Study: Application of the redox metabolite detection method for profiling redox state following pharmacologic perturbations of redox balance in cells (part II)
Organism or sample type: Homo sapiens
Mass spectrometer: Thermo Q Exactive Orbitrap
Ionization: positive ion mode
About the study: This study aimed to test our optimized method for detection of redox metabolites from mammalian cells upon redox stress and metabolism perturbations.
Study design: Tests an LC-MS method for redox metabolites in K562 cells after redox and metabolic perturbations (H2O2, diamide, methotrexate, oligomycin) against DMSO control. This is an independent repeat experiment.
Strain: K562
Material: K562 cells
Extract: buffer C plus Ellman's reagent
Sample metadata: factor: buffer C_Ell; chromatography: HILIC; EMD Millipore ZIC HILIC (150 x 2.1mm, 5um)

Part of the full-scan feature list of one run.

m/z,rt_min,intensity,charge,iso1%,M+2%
195.123,2.38,9.0e6,1,9,-
240.180,2.38,2.0e6,1,11,-
139.123,2.41,4.2e6,1,9,-
114.091,2.41,1.4e6,1,8,-
160.076,2.48,1.7e6,1,11,-
74.096,2.59,1.1e7,-,-,-
168.123,2.66,1.4e6,-,-,-
151.096,2.70,6.1e6,1,7,-
194.081,2.70,4.2e6,1,12,-
355.063,2.70,1.4e6,1,20,-
124.087,2.74,3.9e6,-,-,-
239.139,2.74,1.6e6,1,15,-
298.096,2.77,3.7e7,1,11,4
74.096,2.77,1.0e7,-,-,-
130.086,2.77,1.3e6,1,7,-
136.062,2.77,1.3e6,-,-,-
79.021,2.81,1.7e6,-,-,-
79.021,2.92,6.3e8,-,-,-
74.096,2.92,1.3e7,-,-,-
284.196,2.92,1.3e6,-,-,-
80.021,2.95,1.2e7,-,-,-
79.021,2.99,1.6e9,1,3,6
157.035,2.99,6.6e7,1,5,9
123.055,2.99,1.6e7,-,-,-
158.035,2.99,1.0e6,-,-,-
79.002,3.02,4.8e6,-,-,-
78.926,3.02,1.2e6,-,-,-
79.025,3.06,2.6e6,-,-,-
124.059,3.06,2.1e6,-,-,-
417.021,3.06,1.4e6,1,20,-
246.170,3.09,8.4e7,1,13,1
74.096,3.09,1.1e7,-,-,-
167.093,3.09,3.4e6,-,-,-
124.087,3.09,2.1e6,-,-,-
79.004,3.09,1.4e6,-,-,-
79.027,3.09,1.1e6,-,-,-
79.021,3.13,5.8e8,-,-,-
97.076,3.17,1.7e7,1,5,-
355.063,3.20,3.2e7,1,20,4
144.982,3.20,2.4e6,-,-,-
146.980,3.20,1.0e6,-,-,-
339.264,3.24,1.1e6,-,-,-
74.096,3.31,1.2e7,-,-,-
477.950,3.31,4.3e6,-,-,-
124.087,3.31,3.2e6,-,-,-
505.981,3.35,1.2e6,1,21,-
79.021,3.38,1.5e8,-,-,-
170.081,3.45,7.9e6,-,-,-
124.087,3.45,3.8e6,-,-,-
185.092,3.49,2.4e6,1,9,-
353.116,3.52,1.7e7,1,17,4
74.096,3.52,1.1e7,-,-,-
377.145,3.52,1.8e6,1,21,-
309.126,3.52,1.6e6,1,16,-
137.046,3.52,1.0e6,-,-,-
232.154,3.56,1.9e7,1,12,-
127.087,3.56,2.0e6,-,-,-
170.081,3.59,9.0e7,1,8,1
152.071,3.59,8.8e6,1,9,-
474.009,3.67,5.2e7,1,19,12
878.876,3.70,4.2e6,1,35,33
79.021,3.74,3.9e7,-,-,-
150.055,3.74,1.5e6,-,-,-
445.946,3.74,1.2e6,-,-,-
445.952,3.74,1.0e6,-,-,-
168.065,3.77,4.0e6,1,10,-
873.921,3.77,2.1e6,-,-,-
466.907,3.77,1.2e6,1,17,18
445.978,3.81,1.8e8,1,17,12
450.933,3.81,1.4e7,1,18,12
846.904,3.81,1.9e6,1,33,25
410.940,3.81,1.7e6,-,-,-
335.105,3.91,7.2e7,1,18,4
124.087,4.09,3.8e6,-,-,-
167.081,4.16,1.2e6,-,-,-
442.037,4.20,1.2e7,1,16,-
74.096,4.27,4.1e6,-,-,-
444.031,4.27,1.0e6,-,-,-
79.021,4.30,5.2e6,-,-,-
136.062,4.30,3.7e6,1,6,-
218.138,4.44,1.6e7,1,12,-
117.085,4.51,6.5e6,1,5,-
414.028,4.51,3.9e6,-,-,-
114.066,4.55,3.8e7,1,4,-
396.979,4.55,1.2e6,-,-,-
414.005,4.62,8.6e8,1,17,8
417.996,4.62,1.3e6,-,-,-
809.977,4.66,1.5e7,1,38,25
378.968,4.66,7.4e6,1,17,8
414.034,4.66,5.3e6,-,-,-
413.982,4.66,4.9e6,-,-,-
413.968,4.66,2.2e6,-,-,-
413.960,4.66,1.1e6,-,-,-
220.118,4.69,2.3e8,1,9,1
202.107,4.69,5.8e6,1,11,-
184.097,4.69,1.9e6,-,-,-
245.095,4.73,7.7e6,1,10,4
129.104,4.73,2.1e6,-,-,-
511.138,4.73,1.5e6,1,27,-
220.130,4.73,1.2e6,-,-,-
353.116,4.76,1.9e8,1,18,4
198.087,4.76,2.4e7,1,7,-
309.126,4.76,2.1e7,1,13,4
687.214,4.76,5.0e6,1,42,15
160.043,4.76,3.8e6,1,6,-
124.087,4.76,3.1e6,-,-,-
103.054,4.76,2.9e6,-,-,-
120.084,4.76,1.2e6,-,-,-
166.086,4.80,1.7e8,1,10,-
120.081,4.80,1.1e8,1,8,-
172.106,4.80,4.4e6,-,-,-
562.058,4.80,3.7e6,1,25,7
126.101,4.80,2.5e6,-,-,-
149.060,4.80,1.8e6,-,-,-
398.976,4.80,1.8e6,1,18,-
131.049,4.80,1.3e6,-,-,-
176.113,4.83,1.3e7,-,-,-
129.105,4.83,6.4e6,-,-,-
79.021,4.83,3.6e6,-,-,-
171.076,4.83,3.5e6,1,6,-
166.094,4.83,1.1e6,-,-,-
337.031,4.83,9.8e5,-,-,-
146.081,4.90,1.5e6,1,6,-
294.154,4.97,2.0e6,1,15,-
418.961,5.04,2.0e7,1,16,8
79.021,5.04,2.0e6,-,-,-
814.933,5.08,7.7e6,1,34,22
434.935,5.08,1.5e6,1,17,-
132.102,5.15,4.7e6,-,-,-
112.051,5.15,1.2e6,-,-,-
141.066,5.19,2.8e6,1,7,-
86.096,5.22,1.0e7,-,-,-
124.087,5.22,3.5e6,-,-,-
142.063,5.22,1.3e6,-,-,-
132.102,5.26,5.8e7,1,10,-
139.119,5.26,1.6e6,-,-,-
528.074,5.29,1.9e6,1,23,12
271.038,5.29,1.0e6,1,13,-
209.092,5.33,3.6e6,1,11,-
192.065,5.33,1.2e6,1,11,-
132.102,5.36,1.3e8,1,6,-
86.096,5.36,3.8e7,1,6,-
139.119,5.36,3.8e6,-,-,-
79.021,5.36,1.7e6,-,-,-
836.914,5.36,1.2e6,1,39,-
171.113,5.40,3.3e6,1,14,-
74.096,5.44,5.7e6,1,5,-
259.103,5.47,1.1e6,-,-,-
162.076,5.54,2.7e6,-,-,-
173.092,5.54,1.3e6,1,8,-
204.123,5.61,9.0e7,1,10,1
124.087,5.61,2.8e6,-,-,-
162.076,5.69,6.6e6,1,7,-
119.089,5.72,9.8e5,-,-,-
130.159,5.76,2.1e6,-,-,-
130.086,5.76,1.5e6,-,-,-
79.021,5.76,1.0e6,-,-,-
86.096,5.79,4.3e7,1,5,-
133.105,5.79,7.7e6,1,3,-
139.119,5.79,3.2e6,-,-,-
127.061,5.79,1.3e6,-,-,-
235.165,5.86,2.9e6,1,10,-
130.159,5.86,2.3e6,-,-,-
118.083,5.86,1.1e6,-,-,-
118.090,5.86,1.1e6,-,-,-
118.086,5.90,2.0e8,1,6,-
155.054,6.01,8.1e6,-,-,-
133.072,6.08,3.9e6,1,3,-
150.058,6.12,4.1e7,1,6,5
188.071,6.12,2.0e7,1,12,1
205.097,6.12,2.0e7,1,13,1
133.032,6.12,7.5e6,1,4,5
156.072,6.12,3.0e6,-,-,-
104.053,6.12,1.9e6,-,-,-
216.134,6.12,1.6e6,-,-,-
199.107,6.12,1.3e6,-,-,-
138.049,6.12,1.0e6,-,-,-
227.079,6.15,1.9e6,1,11,-
687.214,6.26,1.5e6,1,38,13
335.106,6.33,8.2e6,1,18,4
219.097,6.33,3.8e6,1,9,-
241.079,6.37,3.2e6,1,8,-
653.103,6.41,6.4e6,1,34,15
141.066,6.41,4.3e6,1,6,-
280.139,6.41,2.0e6,1,15,-
255.108,6.41,1.6e6,1,12,-
123.055,6.41,1.4e6,-,-,-
675.085,6.41,1.1e6,1,35,-
130.050,6.44,7.3e7,1,5,1
388.987,6.44,9.8e6,1,14,8
367.005,6.44,8.1e6,1,14,9
259.092,6.44,6.0e6,1,11,-
84.044,6.44,3.3e6,-,-,-
348.994,6.44,1.4e6,1,13,-
211.069,6.44,1.3e6,-,-,-
189.087,6.48,1.2e6,-,-,-
204.134,6.51,3.4e6,1,8,-
148.060,6.55,1.8e6,-,-,-
139.050,6.59,9.7e6,1,6,-
205.118,6.59,2.2e6,1,8,3
